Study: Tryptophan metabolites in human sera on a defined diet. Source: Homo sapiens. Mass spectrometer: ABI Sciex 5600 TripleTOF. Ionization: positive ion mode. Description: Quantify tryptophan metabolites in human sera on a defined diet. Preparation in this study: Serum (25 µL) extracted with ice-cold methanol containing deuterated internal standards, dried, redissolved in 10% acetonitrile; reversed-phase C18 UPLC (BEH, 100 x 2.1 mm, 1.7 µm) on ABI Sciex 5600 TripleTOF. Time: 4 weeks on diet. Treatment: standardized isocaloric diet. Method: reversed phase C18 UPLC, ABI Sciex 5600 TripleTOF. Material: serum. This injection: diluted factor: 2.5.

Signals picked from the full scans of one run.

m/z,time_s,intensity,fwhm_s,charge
315.252,863,5.5e2,14,-
371.231,863,4.2e2,14,-
475.392,863,4.0e2,9,2
487.389,863,3.5e2,14,1
353.218,863,3.5e2,11,-
415.199,863,3.1e2,9,-
420.366,863,1.6e2,30,-
295.255,863,9.4e1,25,-
486.386,865,6.0e2,18,2
289.673,865,3.2e2,7,-
462.346,865,1.7e2,16,-
273.251,865,1.5e2,9,-
283.293,865,1.2e2,34,-
269.277,865,8.6e1,28,-
283.430,867,4.9e2,14,-
453.374,867,3.8e2,18,-
255.236,867,3.2e2,9,-
306.310,867,2.4e2,14,-
489.416,867,2.3e2,28,-
273.197,867,1.5e2,18,-
105.078,867,4.9e1,14,-
472.884,869,5.6e2,14,1
279.189,869,5.3e2,12,1
464.871,869,2.9e2,14,-
291.261,869,1.7e2,21,-
461.890,869,1.5e2,14,-
336.319,869,1.3e2,28,-
369.296,869,7.7e1,18,-
287.232,872,5.6e2,12,-
468.358,872,3.5e2,11,-
431.363,872,3.4e2,9,-
450.867,872,2.9e2,14,-
282.305,872,2.7e2,28,-
273.286,872,2.2e2,23,-
335.306,872,1.9e2,14,-
495.701,872,1.6e2,11,-
494.378,872,1.6e2,21,-
217.202,872,1.6e2,41,-
336.266,872,1.5e2,21,-
448.399,872,1.3e2,41,-
235.231,872,1.2e2,21,-
395.376,872,1.2e2,21,-
442.355,874,3.5e2,16,2
451.363,874,3.3e2,18,-
443.236,874,2.4e2,9,-
432.331,874,1.5e2,18,-
300.178,874,1.5e2,37,-
481.023,874,1.4e2,18,-
104.115,874,1.4e2,16,-
439.875,874,1.1e2,9,-
275.193,874,9.7e1,46,-
395.263,876,5.1e2,14,-
397.260,876,3.2e2,16,-
261.174,876,1.9e2,18,-
255.259,876,1.9e2,11,-
377.308,876,1.6e2,14,-
372.144,876,1.2e2,9,-
433.379,876,1.2e2,25,-
405.309,876,1.2e2,16,-
342.317,879,5.5e2,44,-
467.352,879,5.1e2,21,-
365.327,879,4.3e2,21,-
441.350,879,3.2e2,39,-
319.259,879,2.7e2,9,-
354.234,879,2.6e2,14,-
239.261,879,2.6e2,14,-
369.237,879,2.3e2,11,-
460.379,879,2.0e2,34,-
383.362,879,1.6e2,16,-
276.261,879,1.1e2,28,-
235.192,879,9.4e1,25,-
348.320,881,3.7e2,16,-
469.374,881,3.1e2,21,-
307.297,881,2.9e2,14,-
351.288,881,2.2e2,34,-
420.338,881,2.2e2,16,-
421.377,881,1.9e2,9,-
390.318,881,1.8e2,18,-
371.205,881,1.6e2,30,-
343.170,881,1.1e2,11,-
397.233,881,8.9e1,16,-
229.221,881,8.3e1,37,-
285.201,883,5.4e2,11,-
236.188,883,5.3e2,16,-
195.158,883,4.7e2,12,-
197.173,883,4.6e2,25,-
179.161,883,2.5e2,25,-
429.361,883,2.0e2,11,-
149.147,883,1.8e2,23,-
69.998,883,9.4e1,152,-
312.360,883,8.7e1,9,-
234.116,883,7.8e1,21,-
478.384,886,4.3e2,44,-
437.330,886,2.9e2,21,-
223.192,886,2.8e2,25,-
447.361,886,2.7e2,11,-
420.362,886,2.6e2,21,-
499.393,886,2.0e2,16,-
431.833,886,1.8e2,18,-
217.130,886,1.7e2,39,-
349.223,886,1.6e2,41,-
135.129,886,1.1e2,28,-
399.305,886,1.1e2,23,-
409.315,888,4.0e2,16,-
329.283,888,2.0e2,30,-
398.319,888,1.5e2,18,-
436.657,888,1.3e2,16,-
451.670,888,1.2e2,23,-
199.190,888,1.2e2,28,-
126.972,888,1.1e2,94,-
422.314,888,1.0e2,21,-
225.211,888,8.9e1,30,-
147.129,888,8.2e1,21,-
164.159,888,8.0e1,32,-
250.205,890,2.0e2,71,-
229.165,890,1.5e2,21,-
367.340,890,1.2e2,34,-
136.074,890,1.1e2,46,-
213.134,890,9.1e1,14,-
422.812,892,4.2e2,44,2
108.090,892,3.6e2,51,-
323.294,892,3.0e2,23,-
305.282,892,2.5e2,21,-
217.127,892,2.5e2,41,-
365.308,892,2.5e2,30,-
482.400,892,2.4e2,18,-
387.293,892,2.3e2,21,-
297.275,892,2.3e2,37,-
98.969,892,1.8e2,126,-
341.308,892,1.7e2,21,-
363.294,892,1.4e2,32,-
181.176,892,1.2e2,23,-
490.915,892,1.1e2,16,-
493.396,897,4.2e2,23,2
485.371,897,3.6e2,23,-
498.719,897,1.0e2,14,-
188.072,897,9.7e1,46,-
499.438,897,7.8e1,16,-
350.269,899,6.0e2,14,-
451.357,899,4.6e2,16,-
312.287,899,3.6e2,9,-
444.382,899,2.2e2,16,-
163.128,899,1.9e2,21,-
459.363,899,1.7e2,14,-
405.340,899,1.5e2,25,-
443.383,899,1.3e2,16,-
484.383,899,1.3e2,11,-
167.051,899,7.1e1,41,-
294.275,902,6.0e2,18,-
479.893,902,3.6e2,14,-
109.110,902,3.5e2,14,-
482.872,902,3.3e2,16,-
277.245,902,2.5e2,30,-
383.360,902,1.4e2,18,-
423.395,902,1.3e2,23,-
395.371,902,1.3e2,37,-
118.133,902,1.2e2,48,-
355.327,902,1.1e2,39,-
398.808,902,1.1e2,32,-
319.262,902,8.8e1,18,-
103.964,902,7.9e1,37,-
99.977,902,7.1e1,34,-
463.395,904,3.9e2,21,-
239.262,904,2.9e2,9,-
405.381,904,2.9e2,11,-
453.369,904,1.9e2,9,-
362.310,904,1.7e2,23,-
445.419,904,1.6e2,30,1
483.712,904,1.3e2,23,3
404.367,904,1.1e2,30,-
363.325,904,1.1e2,41,-
300.262,904,1.1e2,16,-
373.316,904,8.8e1,30,-
387.373,904,8.3e1,16,-
159.153,904,7.4e1,32,-
460.355,906,5.6e2,14,2
445.380,906,2.4e2,21,-
341.342,906,2.2e2,23,-
261.248,906,2.1e2,23,-
452.360,906,1.9e2,21,-
459.304,906,1.8e2,37,-
336.315,906,1.8e2,32,2
185.134,906,1.5e2,14,-
470.682,906,1.5e2,18,3
219.198,906,1.4e2,9,-
417.345,906,9.4e1,21,-
460.885,906,9.1e1,16,-
273.196,906,8.5e1,14,-
121.111,906,7.9e1,14,-
100.965,906,7.0e1,18,-
491.356,909,4.5e2,16,-
341.346,909,2.2e2,21,-
399.814,909,2.1e2,18,2
465.411,909,1.9e2,21,-
339.384,909,1.8e2,69,-
433.344,909,1.8e2,30,-
431.436,909,1.7e2,23,-
457.876,909,1.5e2,21,-
435.398,909,1.4e2,30,-
471.881,909,1.3e2,16,-
